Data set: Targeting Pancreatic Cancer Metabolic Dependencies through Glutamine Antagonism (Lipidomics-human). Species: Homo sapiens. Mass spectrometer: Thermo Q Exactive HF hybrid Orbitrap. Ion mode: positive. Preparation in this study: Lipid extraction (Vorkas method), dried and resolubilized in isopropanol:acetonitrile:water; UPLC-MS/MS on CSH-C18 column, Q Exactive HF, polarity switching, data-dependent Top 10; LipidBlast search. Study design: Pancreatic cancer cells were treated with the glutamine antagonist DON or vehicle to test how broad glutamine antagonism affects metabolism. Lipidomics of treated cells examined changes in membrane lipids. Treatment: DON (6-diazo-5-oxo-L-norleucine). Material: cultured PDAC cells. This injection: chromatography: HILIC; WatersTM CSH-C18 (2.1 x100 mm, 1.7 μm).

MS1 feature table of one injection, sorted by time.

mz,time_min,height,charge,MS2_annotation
130.076,11.38,6.9e5,-,
146.093,11.38,3.3e5,1,
147.077,11.40,5.3e7,1,
101.071,11.40,9.7e5,-,
147.044,11.43,6.4e5,-,
307.993,11.43,3.5e5,1,
84.031,11.43,2.6e5,-,
148.073,11.43,2.5e5,-,
130.050,11.45,6.0e7,1,
171.077,11.45,1.3e6,1,
370.004,11.45,3.8e5,-,
147.110,11.45,3.7e5,-,
148.092,11.47,5.7e5,-,
309.090,11.47,3.2e5,-,
308.091,11.49,4.9e7,1,
130.024,11.49,5.9e5,-,
147.045,11.49,3.2e5,-,
148.027,11.52,8.2e5,1,
346.047,11.52,6.3e5,-,
330.073,11.54,6.7e6,1,
148.094,11.54,1.0e6,1,
179.049,11.54,9.1e5,1,Cys-gly; C5H10N2O3S [M+H]+
130.023,11.54,6.7e5,-,
227.034,11.54,3.8e5,-,
233.059,11.54,3.7e5,-,
149.058,11.54,2.9e5,-,
121.490,11.54,2.3e5,-,
121.446,11.54,2.3e5,-,
84.045,11.56,2.6e7,1,
154.074,11.56,3.3e6,-,
89.056,11.56,8.7e5,-,
184.028,11.56,8.1e5,-,
85.029,11.56,2.9e5,-,
131.034,11.56,2.4e5,-,
148.060,11.59,1.1e8,1,
102.055,11.59,7.2e6,1,
136.064,11.59,8.7e5,-,
130.077,11.59,6.1e5,-,
84.059,11.59,3.8e5,-,
121.491,11.59,3.1e5,-,
90.056,11.62,4.9e6,1,
184.027,11.62,1.6e6,-,
121.490,11.62,2.8e5,-,
121.447,11.62,2.8e5,-,
333.060,11.62,2.6e5,-,
148.029,11.64,9.2e5,-,
77.729,11.64,2.4e5,-,
184.119,11.67,2.6e6,1,
513.138,11.67,3.0e5,1,
176.055,11.69,6.4e6,1,
158.045,11.69,2.7e6,1,
125.000,11.69,1.8e6,-,
88.040,11.69,1.1e6,-,
198.037,11.69,3.8e5,-,
77.729,11.69,2.4e5,-,
87.045,11.72,7.9e5,-,
222.029,11.72,3.0e5,-,
121.494,11.72,2.7e5,-,
184.073,11.74,2.7e8,1,
104.071,11.74,3.1e6,1,
86.061,11.74,7.6e5,1,
185.071,11.74,7.1e5,-,
118.087,11.74,6.6e5,-,
148.094,11.74,2.8e5,-,
77.752,11.74,2.4e5,-,
98.985,11.76,6.5e5,-,
156.042,11.76,3.0e5,-,
121.492,11.76,2.6e5,-,
345.105,11.76,2.5e5,-,
121.448,11.76,2.4e5,-,
262.051,11.78,5.4e6,1,
367.139,11.78,3.5e6,1,
206.055,11.78,2.5e6,1,
86.097,11.78,1.7e6,1,
162.076,11.80,9.5e5,1,
144.066,11.80,2.9e5,-,
184.029,11.85,2.4e6,1,
184.119,11.85,2.1e6,1,
186.080,11.85,2.5e5,-,
134.045,11.87,4.3e6,1,
139.055,11.89,5.2e5,-,
76.040,11.97,1.4e6,1,
164.091,11.97,2.5e5,-,
216.063,11.99,2.1e6,1,
156.041,11.99,3.8e5,-,
203.223,12.02,4.1e6,-,C10H26N4 [M+H]+
118.061,12.02,1.1e6,1,
95.061,12.02,5.1e5,-,
93.045,12.02,4.2e5,-,
112.112,12.02,2.7e5,-,
156.077,12.04,4.9e7,1,
165.088,12.04,1.8e7,-,
110.072,12.04,1.5e7,1,
118.079,12.04,4.5e6,-,
184.030,12.04,8.5e5,-,
164.085,12.04,6.4e5,-,
157.074,12.04,3.8e5,-,
97.029,12.04,2.7e5,-,
106.050,12.08,9.4e6,1,
83.061,12.08,1.0e6,1,
110.058,12.10,8.9e5,-,
245.113,12.17,8.0e5,1,
315.059,12.19,1.6e7,1,
212.043,12.19,3.8e6,1,
97.029,12.19,1.2e6,1,
184.119,12.19,6.5e5,1,
297.048,12.19,4.9e5,1,
156.112,12.19,3.5e5,-,
176.103,12.19,3.3e5,1,
132.077,12.19,3.2e5,-,
111.056,12.19,2.6e5,-,
337.040,12.21,1.9e6,1,
159.077,12.21,3.7e5,-,
184.028,12.29,3.6e5,-,
399.144,12.40,9.4e5,-,S-adenosyl-L-methionine; C15H22N6O5S [M+H]+
192.033,12.40,2.8e5,1,
231.098,12.40,2.3e5,-,
130.050,12.57,8.2e5,-,
132.077,12.57,8.1e5,-,
258.110,12.57,5.4e5,-,
84.045,12.57,3.6e5,-,
106.087,12.80,7.7e5,1,
112.051,12.80,2.4e5,-,
335.074,12.92,6.5e5,1,
162.985,12.97,5.6e5,-,
130.050,12.97,3.6e5,-,
164.982,12.97,2.8e5,-,
132.077,12.97,2.5e5,-,
223.075,13.36,1.1e6,1,
405.009,13.36,8.8e5,1,Uridine 5'-diphosphate; C9H14N2O12P2 [M+H]+
203.053,13.39,4.7e6,1,
260.044,13.39,4.8e5,1,
244.079,13.39,3.1e5,1,
215.223,13.39,3.0e5,-,
250.051,13.39,2.6e5,1,
203.223,13.41,3.8e6,1,C10H26N4 [M+H]+
234.077,13.41,1.6e6,1,
129.139,13.41,5.6e5,-,
112.113,13.41,3.4e5,-,
123.041,13.80,3.2e5,-,
148.061,13.84,4.2e5,1,
305.098,13.87,6.5e5,1,
197.060,14.24,3.0e5,-,
238.038,14.31,3.3e5,1,
242.642,14.38,1.2e6,2,
307.083,14.45,1.0e6,-,
613.159,14.45,3.9e5,1,
74.097,14.59,5.5e6,1,
75.101,14.59,2.7e5,-,
308.091,14.80,2.0e6,1,
104.108,14.84,8.8e6,1,
218.975,14.84,5.1e5,1,
131.118,15.16,7.0e5,1,
188.116,15.16,3.1e5,2,
265.112,15.27,4.4e5,-,
260.197,15.27,2.4e5,1,
139.018,15.88,2.0e6,1,
203.151,16.34,6.6e5,1,
189.160,17.10,6.0e5,1,
322.077,17.12,1.1e6,1,C11H16NO10+
133.097,17.75,3.5e5,1,
116.071,17.79,3.5e5,1,
100.113,17.86,9.3e5,1,
246.181,18.46,1.6e6,1,C11H24N3O3+
171.960,18.58,3.2e5,-,
137.071,18.65,1.7e6,1,
147.113,19.34,2.7e6,1,
130.086,19.34,1.8e6,1,
84.082,19.39,8.5e5,1,
137.104,19.39,6.5e5,-,
90.095,19.39,3.8e5,-,
155.127,19.41,1.0e6,-,
185.127,20.43,1.0e7,1,
175.119,20.43,9.4e6,1,
97.992,20.43,1.8e6,-,
184.124,20.43,4.0e5,-,
130.933,22.25,2.6e5,-,
157.170,22.85,5.3e5,1,
121.958,23.06,2.4e5,-,
143.040,24.10,3.9e5,-,
128.980,24.60,4.0e5,-,
74.097,24.65,2.3e6,-,
128.927,24.67,7.0e5,-,
128.927,24.69,1.2e6,-,
128.980,24.78,1.5e6,-,
128.954,24.83,1.3e8,1,
168.946,24.83,1.1e7,1,
296.918,24.83,1.0e6,1,
464.882,24.83,4.8e5,1,
308.885,24.83,3.9e5,-,
234.918,24.86,2.4e7,1,
274.910,24.86,2.1e7,1,
340.882,24.86,9.4e6,1,
380.874,24.86,5.3e6,1,
208.938,24.86,3.1e6,-,
446.846,24.86,2.7e6,1,
318.900,24.86,2.5e6,1,
486.838,24.86,1.3e6,1,
552.810,24.86,8.3e5,1,
486.864,24.86,5.9e5,1,
